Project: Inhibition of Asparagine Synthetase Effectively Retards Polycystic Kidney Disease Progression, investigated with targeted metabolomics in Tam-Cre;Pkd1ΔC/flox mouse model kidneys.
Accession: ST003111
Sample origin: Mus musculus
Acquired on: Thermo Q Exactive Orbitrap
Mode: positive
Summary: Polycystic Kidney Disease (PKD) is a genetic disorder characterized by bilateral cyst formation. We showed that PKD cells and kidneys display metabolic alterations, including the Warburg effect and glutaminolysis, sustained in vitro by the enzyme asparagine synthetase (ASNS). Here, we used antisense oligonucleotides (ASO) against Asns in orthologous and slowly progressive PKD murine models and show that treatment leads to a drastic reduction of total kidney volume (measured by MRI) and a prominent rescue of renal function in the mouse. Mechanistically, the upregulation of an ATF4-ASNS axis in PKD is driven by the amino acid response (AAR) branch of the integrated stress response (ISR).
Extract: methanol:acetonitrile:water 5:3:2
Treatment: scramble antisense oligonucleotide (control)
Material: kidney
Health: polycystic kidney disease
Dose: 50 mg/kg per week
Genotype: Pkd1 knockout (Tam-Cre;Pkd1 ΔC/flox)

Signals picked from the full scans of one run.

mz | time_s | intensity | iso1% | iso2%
100.932 | 236 | 2.1e5 | - | -
132.978 | 236 | 1.9e5 | - | -
227.944 | 236 | 1.6e5 | - | -
153.998 | 236 | 1.5e5 | - | -
305.899 | 237 | 1.7e6 | - | -
139.988 | 237 | 1.5e6 | - | -
139.963 | 237 | 1.5e6 | - | -
183.986 | 237 | 1.3e6 | - | -
200.996 | 237 | 1.1e6 | - | -
155.991 | 237 | 1.0e6 | - | -
285.894 | 237 | 8.2e5 | - | -
142.959 | 237 | 7.1e5 | - | -
286.892 | 237 | 4.3e5 | - | -
288.889 | 237 | 4.0e5 | - | -
183.982 | 237 | 3.9e5 | - | -
799.047 | 237 | 3.2e5 | - | -
272.914 | 237 | 2.2e5 | - | -
142.991 | 237 | 2.2e5 | - | -
252.401 | 237 | 2.0e5 | - | -
173.001 | 237 | 1.9e5 | - | -
318.792 | 237 | 1.7e5 | - | -
441.188 | 237 | 1.6e5 | - | -
221.994 | 237 | 1.2e5 | - | -
200.000 | 237 | 7.8e5 | - | -
213.946 | 237 | 6.6e5 | - | -
157.974 | 237 | 4.6e5 | - | -
129.536 | 237 | 3.8e5 | - | -
129.979 | 237 | 3.5e5 | - | -
303.904 | 237 | 2.5e5 | - | -
300.921 | 237 | 2.4e5 | - | -
115.979 | 237 | 1.9e5 | - | -
173.985 | 237 | 1.8e5 | - | -
405.824 | 237 | 1.7e5 | - | -
193.504 | 237 | 1.7e5 | - | -
420.546 | 237 | 1.4e5 | - | -
170.985 | 237 | 1.4e5 | - | -
251.929 | 237 | 9.9e4 | - | -
287.633 | 237 | 9.4e5 | 33 | -
131.035 | 237 | 6.1e5 | - | -
111.530 | 237 | 3.7e5 | - | -
119.025 | 237 | 3.5e5 | - | -
188.000 | 237 | 3.4e5 | - | -
169.006 | 237 | 3.0e5 | - | -
193.989 | 237 | 3.0e5 | - | -
199.949 | 237 | 2.2e5 | - | -
119.516 | 237 | 2.2e5 | - | -
337.596 | 237 | 1.6e5 | - | -
345.931 | 237 | 1.4e5 | - | -
291.885 | 237 | 1.2e5 | - | -
104.522 | 237 | 1.2e5 | - | -
246.862 | 237 | 4.4e5 | - | -
107.518 | 237 | 3.6e5 | - | -
74.060 | 237 | 2.7e5 | - | -
114.961 | 237 | 2.1e5 | - | -
290.913 | 237 | 1.8e5 | - | -
108.962 | 237 | 1.2e5 | - | -
326.920 | 238 | 7.0e5 | - | -
110.015 | 238 | 4.6e5 | - | -
139.041 | 238 | 4.3e5 | - | -
203.086 | 238 | 3.7e5 | - | -
166.991 | 238 | 3.5e5 | - | -
160.964 | 238 | 3.1e5 | - | -
154.994 | 238 | 3.0e5 | - | -
456.168 | 238 | 2.3e5 | - | -
681.361 | 238 | 2.2e5 | - | -
69.495 | 238 | 2.2e5 | - | -
145.985 | 238 | 2.0e5 | - | -
158.993 | 238 | 2.0e5 | - | -
234.459 | 238 | 1.9e5 | - | -
464.723 | 238 | 1.6e5 | - | -
120.526 | 238 | 1.5e5 | - | -
87.004 | 238 | 1.4e6 | - | -
201.991 | 238 | 7.0e5 | - | -
167.013 | 238 | 5.2e5 | - | -
359.819 | 238 | 4.2e5 | - | -
99.514 | 238 | 4.1e5 | - | -
143.959 | 238 | 3.9e5 | - | -
175.492 | 238 | 3.6e5 | - | -
110.026 | 238 | 3.6e5 | - | -
172.991 | 238 | 2.6e5 | - | -
160.970 | 238 | 1.8e5 | - | -
264.873 | 238 | 1.4e5 | - | -
69.994 | 238 | 1.2e5 | - | -
98.014 | 238 | 1.1e6 | - | -
107.020 | 238 | 8.5e5 | - | -
108.015 | 238 | 4.3e5 | - | -
191.001 | 238 | 2.9e5 | - | -
152.489 | 238 | 2.0e5 | - | -
277.905 | 238 | 1.0e5 | - | -
120.013 | 238 | 9.5e4 | - | -
109.524 | 238 | 1.1e6 | - | -
98.016 | 238 | 4.2e5 | - | -
125.964 | 238 | 4.1e5 | - | -
224.465 | 238 | 2.1e5 | - | -
138.980 | 238 | 2.1e5 | - | -
145.985 | 238 | 1.8e5 | - | -
101.011 | 238 | 1.6e5 | - | -
182.981 | 239 | 2.9e5 | - | -
91.028 | 239 | 1.9e5 | - | -
196.997 | 239 | 1.3e5 | - | -
143.975 | 239 | 9.2e4 | - | -
247.468 | 239 | 2.8e5 | - | -
69.495 | 239 | 1.4e5 | - | -
143.981 | 239 | 9.8e4 | - | -
331.915 | 239 | 9.5e4 | - | -
520.340 | 239 | 3.7e5 | - | -
138.480 | 240 | 8.0e5 | - | -
160.006 | 240 | 3.4e5 | - | -
411.021 | 240 | 2.5e5 | - | -
249.593 | 240 | 1.9e5 | - | -
130.979 | 240 | 1.7e5 | - | -
563.555 | 240 | 1.3e5 | - | -
181.996 | 240 | 4.2e5 | - | -
89.011 | 240 | 3.0e5 | - | -
247.943 | 240 | 2.8e5 | - | -
96.961 | 240 | 2.4e5 | - | -
93.004 | 240 | 1.2e5 | - | -
127.533 | 240 | 7.9e4 | - | -
92.006 | 240 | 7.8e4 | - | -
152.995 | 240 | 1.6e6 | - | -
143.959 | 240 | 3.4e5 | - | -
154.996 | 240 | 1.9e5 | - | -
234.957 | 240 | 1.1e5 | - | -
221.994 | 240 | 9.6e4 | - | -
305.998 | 240 | 1.7e5 | - | -
252.401 | 240 | 1.2e5 | - | -
118.029 | 240 | 1.0e5 | - | -
169.658 | 241 | 1.4e5 | - | -
69.495 | 241 | 1.2e5 | - | -
238.462 | 241 | 1.0e5 | - | -
111.522 | 241 | 1.4e6 | - | -
98.014 | 241 | 7.5e5 | - | -
70.013 | 241 | 1.7e5 | - | -
420.545 | 241 | 1.6e5 | - | -
101.012 | 241 | 1.5e5 | - | -
441.189 | 241 | 1.8e5 | - | -
233.470 | 241 | 1.3e5 | - | -
420.041 | 241 | 1.1e5 | - | -
126.030 | 241 | 1.0e5 | - | -
403.224 | 241 | 7.2e4 | - | -
100.014 | 241 | 2.5e5 | - | -
113.029 | 241 | 1.8e5 | - | -
83.038 | 241 | 1.7e5 | - | -
94.546 | 241 | 1.6e5 | - | -
297.242 | 241 | 1.1e5 | - | -
235.960 | 241 | 7.8e4 | - | -
90.507 | 242 | 1.4e6 | - | -
295.871 | 242 | 9.1e4 | - | -
191.962 | 242 | 7.9e4 | - | -
157.994 | 242 | 7.4e4 | - | -
131.534 | 242 | 1.1e6 | - | -
117.028 | 242 | 2.4e5 | - | -
94.547 | 242 | 1.2e5 | - | -
118.017 | 242 | 9.7e4 | - | -
344.215 | 242 | 9.1e4 | - | -
133.927 | 242 | 8.1e4 | - | -
119.029 | 242 | 4.0e5 | - | -
182.990 | 242 | 2.0e5 | - | -
160.984 | 242 | 9.4e4 | - | -
170.488 | 242 | 7.2e4 | - | -
90.507 | 243 | 1.3e6 | - | -
119.014 | 243 | 9.2e5 | - | -
155.987 | 243 | 1.7e5 | - | -
149.940 | 243 | 8.6e4 | - | -
119.957 | 243 | 1.1e5 | - | -
104.542 | 243 | 8.0e4 | - | -
200.989 | 243 | 6.6e4 | - | -
172.956 | 243 | 1.1e6 | - | -
123.040 | 243 | 1.5e5 | - | -
133.975 | 243 | 1.2e5 | - | -
168.484 | 243 | 1.2e5 | - | -
154.979 | 243 | 1.0e5 | - | -
102.128 | 243 | 9.8e4 | - | -
102.010 | 243 | 9.6e4 | - | -
106.520 | 243 | 7.2e4 | - | -
437.981 | 243 | 6.5e4 | - | -
110.519 | 243 | 1.4e6 | - | -
111.522 | 243 | 1.0e6 | - | -
74.096 | 243 | 4.6e5 | - | -
154.986 | 244 | 1.3e5 | - | -
174.957 | 244 | 8.3e4 | - | -
150.988 | 244 | 6.5e4 | - | -
124.978 | 244 | 8.9e4 | - | -
99.015 | 244 | 8.3e4 | - | -
139.018 | 244 | 7.5e4 | - | -
186.956 | 244 | 1.1e6 | - | -
107.020 | 244 | 3.8e5 | - | -
156.976 | 244 | 1.8e5 | - | -
143.959 | 244 | 1.8e5 | - | -
201.008 | 244 | 9.2e4 | - | -
113.518 | 244 | 1.2e5 | - | -
234.957 | 244 | 8.8e4 | - | -
120.526 | 244 | 8.1e4 | - | -
77.999 | 245 | 1.6e6 | - | -
115.964 | 245 | 7.6e5 | - | -
147.970 | 245 | 3.4e5 | - | -
181.996 | 245 | 2.0e5 | 38 | -
91.009 | 245 | 1.2e5 | - | -
145.035 | 245 | 6.8e4 | - | -
112.528 | 245 | 1.6e6 | - | -
